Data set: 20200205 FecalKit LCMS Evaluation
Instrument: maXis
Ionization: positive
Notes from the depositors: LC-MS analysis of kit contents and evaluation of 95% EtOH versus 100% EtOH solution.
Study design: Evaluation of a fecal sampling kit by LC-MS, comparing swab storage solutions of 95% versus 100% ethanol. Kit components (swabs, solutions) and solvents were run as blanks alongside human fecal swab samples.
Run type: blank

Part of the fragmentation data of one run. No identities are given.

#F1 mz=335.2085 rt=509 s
Peak m/z,abundance
80.916,19
81.040,74
82.919,25
83.058,27
93.039,31
97.070,20
100.044,28
111.052,30
111.089,99
121.074,60
123.014,17
124.056,19
128.084,20
135.092,86
141.948,19
142.096,42
149.108,24
151.125,18
153.107,22
156.116,25
163.125,29
184.875,20
195.189,19
219.198,22
235.229,27
240.233,53
273.872,19
277.165,18
300.799,23
303.294,48
308.889,23
321.305,100
333.163,39
333.198,36
333.256,19
335.209,99

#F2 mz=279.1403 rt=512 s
Peak m/z,abundance
80.918,64
82.914,17
121.025,28
123.058,28
132.996,37
135.018,34
141.068,32
148.998,26
149.111,37
163.051,29
179.123,29
184.868,67
197.938,13
205.065,43
209.103,23
211.871,30
220.976,27
221.101,47
227.159,32
231.860,42
235.073,18
240.249,24
242.834,32
277.161,25
279.143,100

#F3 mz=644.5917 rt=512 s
Peak m/z,abundance
118.972,17
120.986,100
121.989,14
122.984,30
123.989,7
130.076,7
136.984,79
137.987,9
151.044,9
152.980,28
154.981,8
154.996,8
165.024,7
170.993,23
171.082,6
180.980,12
184.869,12
233.097,7
281.132,7
329.156,11
342.763,8
349.151,10
373.294,11
375.280,7
391.299,51
392.304,19
393.304,18
419.189,7
455.177,7
461.343,8
478.040,8
558.511,7
604.994,7
625.578,9
626.568,7
644.591,47

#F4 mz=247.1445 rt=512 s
Peak m/z,abundance
80.918,3
124.062,100
125.065,12
148.064,11
165.092,4

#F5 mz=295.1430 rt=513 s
Peak m/z,abundance
90.947,13
93.040,11
111.012,9
111.088,9
114.096,6
122.074,8
123.015,23
123.089,9
124.060,8
138.044,6
139.053,10
149.069,9
153.030,7
163.127,14
163.883,10
164.062,11
177.070,18
178.842,10
181.063,8
193.064,13
199.120,10
207.073,9
214.138,7
217.104,9
221.095,8
234.111,10
235.114,64
237.096,31
238.097,15
258.155,10
265.002,7
277.127,7
281.039,8
293.123,14
293.193,20
295.142,100

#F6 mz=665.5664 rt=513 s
Peak m/z,abundance
82.915,7
111.055,7
114.034,7
118.973,11
120.986,66
121.983,8
136.984,34
143.125,9
152.981,16
170.994,9
184.866,8
195.123,8
204.987,8
321.130,11
327.089,9
337.124,8
339.217,10
341.034,10
357.053,7
373.292,9
391.298,21
392.296,13
393.283,9
399.179,8
507.420,22
567.114,10
607.406,8
625.537,9
625.577,8
643.586,100
644.587,70
645.590,12
646.577,13
663.424,9
663.462,9
665.568,18

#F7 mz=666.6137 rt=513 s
Peak m/z,abundance
83.031,6
120.988,33
121.036,6
136.985,44
137.109,5
165.030,5
172.996,5
193.067,9
209.157,6
215.009,6
223.077,7
228.964,5
235.224,6
267.143,7
279.116,5
311.281,6
339.220,17
341.149,7
377.130,6
377.848,5
391.303,19
392.301,10
411.185,7
495.220,7
507.407,8
508.421,13
525.246,7
643.591,100
644.590,79
645.591,37
646.588,7
648.635,7
663.455,5
663.520,11
664.430,7
665.028,6

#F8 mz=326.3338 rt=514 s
Peak m/z,abundance
89.028,8
111.097,6
116.079,6
123.017,15
132.959,4
137.033,7
149.073,9
158.942,6
163.127,13
167.974,5
176.951,6
177.071,5
187.130,6
194.065,6
221.135,6
228.067,5
230.947,6
237.050,7
237.095,5
239.114,6
251.115,8
262.968,6
263.879,7
269.073,9
269.142,5
279.091,6
284.041,8
284.179,5
284.280,10
284.319,14
286.987,4
291.188,8
318.236,6
324.133,7
324.331,8
326.331,100

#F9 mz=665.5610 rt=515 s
Peak m/z,abundance
98.891,6
120.986,35
122.986,7
123.016,9
136.984,16
152.125,5
152.979,21
153.106,6
170.995,13
178.978,5
211.079,8
222.926,5
239.052,5
255.121,7
325.147,8
335.138,6
346.946,5
391.298,13
392.312,6
407.286,10
438.128,5
507.412,6
552.342,6
563.204,5
616.960,12
625.574,9
626.578,5
627.584,5
643.592,100
644.585,51
645.590,16
646.582,8
662.326,7
663.363,8
663.461,12
665.570,32

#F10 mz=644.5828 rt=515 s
Peak m/z,abundance
115.046,4
120.988,65
121.990,9
122.982,11
136.983,35
137.036,6
137.985,5
147.985,5
152.981,11
153.979,5
163.057,5
171.997,4
197.059,5
207.081,6
230.974,5
231.112,4
235.039,5
291.259,4
292.195,6
293.132,5
303.101,4
309.052,4
342.160,4
373.291,14
387.206,5
391.302,19
392.303,9
429.250,5
460.221,4
585.525,5
599.500,5
601.482,7
625.576,7
626.579,11
641.449,9
644.592,100

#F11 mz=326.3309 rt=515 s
Peak m/z,abundance
75.036,1
82.915,1
90.949,2
107.058,1
113.037,2
121.037,2
123.022,2
125.069,1
125.106,4
127.033,2
137.032,2
137.109,1
138.036,2
154.070,2
162.855,2
164.061,2
167.087,1
169.063,1
173.088,2
179.047,1
181.063,1
182.073,2
193.065,2
197.061,4
208.983,2
244.970,2
255.105,1
261.874,1
266.096,2
290.126,1
307.097,3
307.133,1
324.160,1
324.222,2
324.320,2
326.332,100

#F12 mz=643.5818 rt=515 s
Peak m/z,abundance
111.051,4
118.972,13
120.986,70
121.038,5
121.988,10
136.985,34
137.983,6
152.982,10
153.982,10
169.021,6
170.994,9
175.040,5
178.071,5
189.015,5
206.883,4
253.080,4
269.041,8
279.149,6
280.998,5
307.134,7
373.285,11
375.281,5
390.314,4
391.294,15
392.303,7
432.057,4
446.211,4
449.161,5
588.512,4
615.461,6
625.559,5
640.424,4
641.346,7
641.456,8
641.509,5
643.588,100

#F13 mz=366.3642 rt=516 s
Peak m/z,abundance
123.016,7
123.056,5
137.033,13
145.076,5
145.114,8
161.033,5
163.051,8
165.993,7
166.037,6
177.065,5
181.067,5
184.930,8
193.062,6
195.079,7
195.154,6
199.939,6
208.882,9
226.098,5
228.075,5
249.096,5
253.125,8
265.083,6
277.127,8
284.282,38
285.289,14
305.132,6
306.984,6
307.182,7
307.217,6
346.306,5
349.269,6
350.143,5
351.129,7
352.211,6
358.350,6
366.365,100

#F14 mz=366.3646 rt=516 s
Peak m/z,abundance
80.928,10
82.909,7
88.045,8
97.035,9
119.039,7
123.015,19
124.065,14
137.038,14
153.102,8
155.161,7
179.047,19
193.066,22
194.063,7
197.042,7
197.061,7
203.091,7
205.069,8
210.103,9
213.041,7
223.080,10
226.024,7
226.166,8
238.098,9
241.004,9
275.161,7
281.275,12
284.281,75
285.292,13
286.294,12
291.115,10
295.138,10
296.227,10
307.183,9
350.339,8
364.239,7
366.366,100

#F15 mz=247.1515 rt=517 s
Peak m/z,abundance
80.918,4
124.061,100
125.064,13
148.065,4
165.094,5
189.094,6
206.123,4
247.150,13

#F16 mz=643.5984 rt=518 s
Peak m/z,abundance
79.990,8
118.971,15
120.988,100
121.038,7
121.988,14
136.985,63
138.964,7
149.025,9
152.979,11
161.041,7
173.074,7
177.106,7
180.981,10
181.043,8
213.097,8
269.959,7
285.100,8
293.133,11
305.990,8
309.117,7
336.145,7
365.186,7
371.224,8
373.289,24
391.297,19
392.311,28
407.287,9
509.404,7
625.568,13
626.586,19
627.595,8
638.701,8
640.446,17
640.945,8
641.313,11
641.391,13

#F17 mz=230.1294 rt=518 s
Peak m/z,abundance
97.073,47
121.073,17
133.079,41
137.939,33
148.062,38
149.047,100
184.890,39
190.885,31
211.107,34
213.075,53
213.169,39

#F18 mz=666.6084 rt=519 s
Peak m/z,abundance
95.019,5
119.969,6
120.988,40
136.984,18
137.985,10
146.892,6
152.980,10
154.997,6
160.007,5
170.991,8
177.065,5
183.045,6
217.108,5
245.028,5
269.183,7
270.820,5
293.160,6
295.113,5
311.165,5
339.222,9
353.185,5
356.131,5
357.018,5
367.134,5
391.295,11
392.294,6
395.164,5
423.318,5
507.405,12
508.419,10
575.300,6
643.591,100
644.594,66
645.584,10
663.447,7
664.464,10

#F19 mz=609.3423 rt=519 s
Peak m/z,abundance
108.027,6
135.052,6
136.022,10
138.038,11
151.048,5
179.084,6
209.061,12
223.073,10
237.096,9
238.990,5
261.125,6
271.094,5
274.993,5
290.826,6
295.097,5
297.053,5
312.137,8
339.152,5
350.139,6
366.135,5
367.166,8
385.104,5
387.302,6
402.750,5
441.310,7
448.826,5
455.988,5
477.204,5
503.431,5
514.500,5
529.456,6
589.376,5
593.529,7
607.334,21
607.482,14
609.336,100

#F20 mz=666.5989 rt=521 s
Peak m/z,abundance
118.972,8
120.987,56
121.987,8
123.019,7
130.908,5
136.984,26
137.033,5
152.979,10
160.997,5
170.995,13
194.976,5
224.085,5
241.098,5
275.186,5
293.097,6
319.174,5
323.139,9
339.214,10
343.163,6
357.268,5
391.298,13
393.282,5
399.193,5
405.259,4
471.385,5
481.255,5
507.407,13
625.573,7
643.588,100
644.589,49
645.593,30
646.592,7
663.232,4
663.398,5
663.551,8
664.524,7

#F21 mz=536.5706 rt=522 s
Peak m/z,abundance
80.913,7
115.053,8
121.074,8
123.017,10
123.049,10
132.965,10
137.069,8
161.992,9
164.056,7
182.870,9
184.868,7
193.062,13
197.060,16
223.080,10
235.116,7
251.149,9
258.939,8
263.113,7
284.278,7
284.315,8
291.070,8
293.129,18
308.136,10
322.142,9
335.165,7
372.211,8
388.968,8
457.362,8
475.333,7
500.408,8
501.276,10
533.387,19
533.580,11
534.424,7
534.599,27
536.574,100

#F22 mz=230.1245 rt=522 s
Peak m/z,abundance
148.064,13
159.099,9
172.061,6
175.995,7
184.863,7
187.122,5
193.064,8
201.214,6
211.116,4
230.122,100

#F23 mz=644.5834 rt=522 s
Peak m/z,abundance
90.062,6
118.971,6
120.987,52
121.986,11
122.983,7
136.963,6
136.985,45
138.978,6
145.003,6
152.982,21
164.902,5
170.993,6
189.058,8
218.079,6
231.982,5
251.145,5
264.264,6
311.179,6
311.317,5
355.056,7
385.182,8
391.302,34
392.300,20
407.290,7
425.212,6
447.108,5
473.236,5
610.253,5
616.933,5
625.574,27
626.598,9
627.577,6
641.582,5
642.593,5
642.861,5
644.586,100

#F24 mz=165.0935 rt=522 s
Peak m/z,abundance
83.030,22
107.049,19
115.936,21
120.051,12
121.049,19
123.053,14
124.061,81
126.153,8
165.092,100

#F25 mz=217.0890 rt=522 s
Peak m/z,abundance
80.916,20
88.046,9
145.069,6
217.087,100

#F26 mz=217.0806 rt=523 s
Peak m/z,abundance
80.916,100
90.943,28
97.036,34
97.054,35
135.054,37
136.075,32
146.009,29
170.026,36
193.990,44

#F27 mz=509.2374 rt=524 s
Peak m/z,abundance
80.920,46
123.021,89
124.063,32
152.936,36
156.940,41
160.070,29
164.054,30
177.074,35
196.958,30
198.112,31
228.214,37
233.101,30
234.910,31
235.109,30
237.097,41
252.078,29
265.097,33
283.254,33
284.324,29
293.084,29
310.163,32
326.154,29
351.211,38
355.118,29
363.165,32
371.114,31
426.288,39
436.282,45
441.101,31
451.221,50
475.250,32
479.262,39
494.832,29
507.253,93
507.364,71
509.241,100

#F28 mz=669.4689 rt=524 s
Peak m/z,abundance
120.986,30
121.987,5
122.984,4
136.985,17
152.984,4
170.992,4
233.203,4
335.145,4
339.227,19
369.182,4
371.285,4
373.284,6
374.291,8
375.286,4
391.299,17
392.303,9
393.297,5
394.295,5
408.279,4
409.253,5
507.418,11
508.418,4
509.403,6
533.427,4
637.399,4
643.589,100
644.588,65
645.596,16
646.599,6
665.591,7
666.571,19
667.288,10
667.334,10
667.400,4
667.600,8
669.478,8

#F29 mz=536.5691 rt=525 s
Peak m/z,abundance
123.054,4
137.062,6
157.069,5
162.082,4
181.059,4
184.866,7
185.135,7
193.104,5
196.830,5
196.994,4
206.877,7
210.060,4
241.099,5
263.038,4
269.026,4
303.249,5
307.162,6
313.320,4
337.225,5
344.263,5
349.158,5
367.205,4
371.089,6
385.043,4
396.067,5
419.164,5
423.339,5
437.216,5
444.342,5
475.353,7
496.949,5
533.251,8
533.311,9
533.435,6
534.254,6
536.576,100

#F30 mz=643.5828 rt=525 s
Peak m/z,abundance
80.916,7
113.040,5
118.971,18
120.987,84
121.993,5
122.984,8
124.062,5
136.986,29
137.987,5
152.980,12
154.995,6
156.978,7
165.031,6
170.992,7
173.131,5
179.049,5
181.059,6
191.086,7
194.973,5
211.075,7
213.094,5
233.116,6
279.046,6
309.116,8
348.151,5
353.341,5
355.063,5
373.284,14
391.296,39
392.300,12
430.808,5
526.265,5
625.601,7
641.441,7
641.528,11
643.589,100

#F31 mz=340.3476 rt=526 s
Peak m/z,abundance
81.039,7
83.055,15
85.034,4
95.059,5
97.072,21
99.089,5
100.044,7
107.054,3
111.053,6
114.065,6
125.071,4
128.080,4
135.088,5
139.089,12
142.103,5
149.110,6
163.128,3
165.108,4
177.144,7
183.079,4
184.160,4
195.150,4
198.168,5
200.787,4
209.064,9
211.191,5
219.193,3
223.081,4
233.209,5
238.135,4
303.297,11
304.296,7
321.306,14
322.311,6
338.333,100
340.347,47

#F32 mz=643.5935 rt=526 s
Peak m/z,abundance
118.973,9
119.973,6
120.987,62
121.988,7
122.988,6
123.090,4
133.077,4
136.985,26
152.983,13
153.983,6
154.980,4
165.021,4
170.992,12
175.040,5
177.069,5
178.147,4
195.086,4
225.024,4
250.972,5
251.093,4
255.117,5
313.136,4
325.159,5
333.185,5
365.196,4
371.098,4
373.286,14
391.300,16
392.301,5
393.339,5
601.490,5
625.580,5
626.577,12
641.310,6
641.508,5
643.593,100

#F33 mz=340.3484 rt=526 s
Peak m/z,abundance
81.036,4
83.055,9
85.071,3
95.057,8
97.036,3
97.072,3
111.089,4
114.065,10
121.075,8
123.089,6
128.084,4
135.092,3
139.125,4
149.110,8
184.154,3
226.205,5
240.217,6
303.291,16
304.300,5
321.306,22
322.304,10
338.157,3
338.332,100
340.347,97

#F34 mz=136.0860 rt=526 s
Peak m/z,abundance
108.981,6
110.006,6
114.945,7
136.088,100

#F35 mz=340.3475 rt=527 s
Peak m/z,abundance
83.054,7
95.056,4
97.036,2
97.071,4
109.074,2
111.054,3
114.064,5
121.074,6
125.068,4
125.105,3
128.081,2
153.108,3
163.125,4
170.136,2
177.144,2
198.166,2
209.060,2
212.180,2
226.203,3
251.223,2
282.266,2
283.271,2
303.293,7
304.294,4
321.304,15
322.306,4
338.332,54
340.347,100

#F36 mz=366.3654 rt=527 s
Peak m/z,abundance
80.916,21
83.055,25
92.998,7
93.040,8
97.073,20
100.050,9
107.053,7
111.090,10
123.016,26
124.997,7
135.049,14
137.030,18
139.017,8
142.103,11
149.115,10
156.115,13
163.054,8
180.991,7
181.061,7
191.051,8
205.142,8
223.073,8
237.096,17
240.222,9
251.074,7
277.123,11
305.202,13
310.115,7
314.090,7
319.240,8
321.079,7
331.324,13
349.339,19
350.338,11
364.211,10
366.363,100

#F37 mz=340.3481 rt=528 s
Peak m/z,abundance
81.038,3
83.054,3
85.070,2
95.055,2
97.035,2
97.073,3
100.046,2
112.094,2
123.092,2
135.093,2
149.110,3
184.152,2
198.166,3
212.183,2
219.188,2
303.290,4
321.304,11
322.309,4
323.311,2
338.333,49
340.349,100

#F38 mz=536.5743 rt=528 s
Peak m/z,abundance
80.916,42
99.021,36
115.050,40
123.090,41
134.045,43
163.052,50
164.986,39
165.068,38
170.984,36
195.078,50
205.157,36
215.161,39
238.100,46
249.091,74
279.104,38
282.268,41
284.995,52
285.293,74
287.037,37
303.176,52
307.142,58
307.175,40
313.131,43
341.957,36
349.269,51
351.136,38
355.064,37
371.171,39
379.181,40
408.204,49
503.478,43
533.113,56
533.324,37
533.567,43
534.495,43
534.585,100

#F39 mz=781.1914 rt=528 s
Peak m/z,abundance
123.013,15
138.882,10
149.074,9
165.098,8
166.071,9
172.994,7
178.979,9
190.911,7
195.785,9
206.109,8
210.980,7
221.114,10
226.139,8
237.133,11
238.954,10
241.048,7
247.151,7
259.993,10
277.129,7
279.179,8
284.993,7
285.013,7
363.168,8
391.200,8
467.236,10
503.341,11
512.250,7
584.742,8
617.453,11
665.572,30
666.558,12
745.230,9
777.588,10
778.613,10
779.424,21
781.190,100

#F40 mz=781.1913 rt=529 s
Peak m/z,abundance
138.880,4
140.041,4
149.028,4
178.975,5
191.115,4
194.975,7
212.985,5
227.077,3
253.091,5
293.133,3
299.960,3
323.135,4
341.017,4
342.003,7
355.064,5
361.011,4
368.330,4
371.091,5
387.044,4
392.829,3
401.192,4
412.201,4
445.122,4
446.108,4
466.098,4
505.103,4
573.536,4
614.441,4
665.566,16
666.565,4
717.236,4
762.723,4
777.593,5
779.393,3
779.617,4
781.192,100
